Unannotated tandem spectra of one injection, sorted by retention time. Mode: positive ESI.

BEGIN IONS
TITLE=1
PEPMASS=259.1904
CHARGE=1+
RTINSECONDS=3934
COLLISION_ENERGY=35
223.036 41
241.123 100
END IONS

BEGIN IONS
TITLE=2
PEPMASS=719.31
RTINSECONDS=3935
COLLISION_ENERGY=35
405.845 15
550.529 11
683.907 8
691.583 8
692.497 11
693.802 15
694.865 14
696.142 10
702.487 9
705.347 16
706.575 26
707.391 95
708.236 19
709.370 100
END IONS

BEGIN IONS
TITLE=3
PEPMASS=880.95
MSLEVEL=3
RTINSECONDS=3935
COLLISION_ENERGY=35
282.438 13
469.785 7
570.192 9
634.658 9
665.074 34
684.690 17
696.671 33
781.305 25
783.021 44
868.320 43
870.186 100
875.170 12
END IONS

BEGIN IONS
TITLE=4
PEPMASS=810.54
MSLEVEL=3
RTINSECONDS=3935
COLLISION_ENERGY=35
360.409 19
434.250 29
499.479 25
500.385 23
516.414 51
562.054 35
619.575 27
651.411 38
679.680 93
697.134 100
697.806 23
776.322 23
792.389 20
794.140 61
END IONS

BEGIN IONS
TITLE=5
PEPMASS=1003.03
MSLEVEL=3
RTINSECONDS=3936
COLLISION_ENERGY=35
285.514 50
493.085 29
692.235 64
906.297 100
936.896 70
END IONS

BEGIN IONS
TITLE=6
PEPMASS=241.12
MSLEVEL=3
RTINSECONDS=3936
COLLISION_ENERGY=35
133.063 3
168.746 3
177.287 9
181.247 3
187.170 21
205.172 19
213.456 4
223.110 100
END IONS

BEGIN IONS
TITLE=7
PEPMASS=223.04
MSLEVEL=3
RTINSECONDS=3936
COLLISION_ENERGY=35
121.263 25
149.383 8
161.135 32
162.797 8
166.891 21
187.168 53
205.207 100
END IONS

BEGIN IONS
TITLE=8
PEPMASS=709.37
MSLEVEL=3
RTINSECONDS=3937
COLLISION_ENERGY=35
290.031 28
363.624 18
550.550 49
569.886 54
615.276 22
629.786 26
631.956 67
651.577 47
652.214 28
677.878 100
692.318 79
693.062 57
694.791 99
701.751 24
END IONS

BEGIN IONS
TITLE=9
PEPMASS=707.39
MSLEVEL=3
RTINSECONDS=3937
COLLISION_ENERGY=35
375.381 17
499.614 18
549.964 23
628.184 39
653.761 26
664.631 59
672.110 50
673.690 56
684.281 24
689.063 32
690.751 58
691.566 100
696.425 44
698.870 42
END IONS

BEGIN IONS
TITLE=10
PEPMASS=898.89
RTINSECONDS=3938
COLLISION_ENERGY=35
739.227 26
746.395 27
803.253 24
810.470 100
811.613 27
831.073 48
859.026 38
861.932 33
863.347 35
875.413 25
878.839 31
880.986 50
882.448 23
883.223 28
END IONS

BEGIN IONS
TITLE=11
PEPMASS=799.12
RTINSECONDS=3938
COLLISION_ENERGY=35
405.850 34
550.584 33
713.710 33
739.044 49
759.741 35
768.917 64
770.922 31
771.769 43
779.439 73
780.846 31
781.865 51
783.267 39
785.309 100
788.847 49
END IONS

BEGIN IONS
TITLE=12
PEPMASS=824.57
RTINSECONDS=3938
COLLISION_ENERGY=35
406.210 16
739.188 18
754.331 14
777.725 15
792.175 14
793.091 24
799.759 68
800.639 14
803.196 15
805.149 22
809.069 41
810.498 100
811.787 64
814.564 15
END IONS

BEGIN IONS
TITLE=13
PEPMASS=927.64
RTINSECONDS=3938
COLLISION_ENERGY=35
739.465 29
810.496 36
811.347 45
814.864 28
818.581 27
841.762 23
880.471 100
881.642 27
884.548 25
892.699 30
895.616 22
899.169 57
911.269 25
913.737 33
END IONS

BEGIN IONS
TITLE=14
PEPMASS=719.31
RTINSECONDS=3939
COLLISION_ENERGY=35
406.062 16
594.735 10
692.775 15
694.298 7
698.311 10
702.607 11
704.293 11
705.260 15
706.486 13
707.436 61
708.168 10
709.318 100
END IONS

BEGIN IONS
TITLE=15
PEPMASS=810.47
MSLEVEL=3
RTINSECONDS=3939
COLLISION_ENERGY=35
459.650 15
475.593 10
481.206 20
516.296 72
537.632 15
634.328 13
637.471 20
651.420 43
679.720 24
697.503 100
723.090 12
733.821 12
776.446 20
793.552 11
END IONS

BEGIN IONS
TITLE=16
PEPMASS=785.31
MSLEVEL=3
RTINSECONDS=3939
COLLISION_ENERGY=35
406.344 100
438.043 77
497.048 65
594.413 61
757.635 67
767.425 42
END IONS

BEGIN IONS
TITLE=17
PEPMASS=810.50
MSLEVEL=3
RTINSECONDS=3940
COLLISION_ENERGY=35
261.081 40
499.516 31
516.348 100
534.545 32
565.330 17
570.532 52
682.571 18
697.702 87
698.725 29
720.115 62
763.735 19
777.482 35
792.613 24
793.617 36
END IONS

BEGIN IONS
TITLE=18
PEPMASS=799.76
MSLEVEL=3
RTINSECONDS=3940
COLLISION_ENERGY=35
336.488 100
END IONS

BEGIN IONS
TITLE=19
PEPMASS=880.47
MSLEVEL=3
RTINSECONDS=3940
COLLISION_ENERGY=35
679.815 17
710.362 47
748.669 45
775.491 34
794.834 13
830.400 32
842.302 41
850.658 15
859.989 94
871.066 100
END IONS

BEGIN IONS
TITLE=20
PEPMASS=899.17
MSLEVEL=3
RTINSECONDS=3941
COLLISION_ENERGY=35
667.663 12
689.041 100
END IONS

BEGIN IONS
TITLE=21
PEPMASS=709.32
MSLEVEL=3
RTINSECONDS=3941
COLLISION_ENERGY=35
219.119 8
529.571 10
571.694 16
587.560 61
593.695 80
665.687 8
670.277 37
680.355 23
681.005 51
697.995 100
END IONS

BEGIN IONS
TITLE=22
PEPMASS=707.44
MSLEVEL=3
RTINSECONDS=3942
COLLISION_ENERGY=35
284.109 20
499.492 52
523.755 17
608.997 51
617.173 95
659.429 12
661.790 52
663.818 25
670.288 13
682.706 17
685.753 29
692.099 100
694.603 41
695.992 51
END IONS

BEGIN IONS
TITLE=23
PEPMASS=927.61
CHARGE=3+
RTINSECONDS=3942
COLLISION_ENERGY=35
810.659 31
880.192 19
902.908 38
913.419 18
994.811 25
1002.757 19
1006.291 19
1008.874 40
1027.192 100
1073.381 44
1101.787 47
1970.668 33
1991.808 21
1996.505 33
END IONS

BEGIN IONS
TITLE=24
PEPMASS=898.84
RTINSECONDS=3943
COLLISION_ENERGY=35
810.635 100
811.657 36
835.144 24
837.258 22
843.995 22
860.032 21
864.790 22
869.094 29
870.657 20
875.383 19
879.070 29
881.154 52
882.636 33
885.461 34
END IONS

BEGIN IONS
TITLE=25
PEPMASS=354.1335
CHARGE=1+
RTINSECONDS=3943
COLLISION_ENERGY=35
308.184 100
END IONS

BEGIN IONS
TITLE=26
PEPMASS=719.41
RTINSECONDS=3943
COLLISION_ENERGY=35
406.040 11
617.105 7
644.033 6
652.685 6
683.933 7
692.452 8
693.073 6
696.473 15
703.257 6
705.500 26
707.330 100
708.368 21
709.349 67
710.461 7
END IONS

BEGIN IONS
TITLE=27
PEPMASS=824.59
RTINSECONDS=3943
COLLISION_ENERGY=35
406.013 27
735.979 23
777.674 21
778.512 19
795.645 19
796.914 18
797.748 18
799.306 33
807.922 27
809.655 53
810.590 100
811.458 75
812.256 41
813.145 32
END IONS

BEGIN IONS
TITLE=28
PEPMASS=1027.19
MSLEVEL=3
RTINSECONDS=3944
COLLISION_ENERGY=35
646.571 7
683.574 13
726.767 8
775.440 10
807.124 36
810.580 12
919.356 4
963.334 50
1001.264 13
1002.044 6
1006.822 100
1009.394 86
1013.187 26
END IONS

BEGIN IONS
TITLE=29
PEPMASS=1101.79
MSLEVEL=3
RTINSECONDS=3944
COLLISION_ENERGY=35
719.921 37
887.205 22
908.040 60
930.894 39
1018.401 44
1028.955 49
1037.648 74
1066.772 100
1067.483 14
1084.010 93
END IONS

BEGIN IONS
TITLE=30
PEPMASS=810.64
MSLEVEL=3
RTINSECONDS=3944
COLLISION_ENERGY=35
360.290 35
482.610 20
498.515 15
516.357 100
517.387 21
605.219 40
618.560 20
651.570 29
679.434 34
746.705 70
777.424 27
792.617 29
793.714 29
794.675 17
END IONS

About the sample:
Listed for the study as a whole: food metagenome, blank sample
MS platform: LTQ-FT (Thermo Fisher Scientific)
Run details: food: Cheese (Parmesan); organism: food metagenome
Title: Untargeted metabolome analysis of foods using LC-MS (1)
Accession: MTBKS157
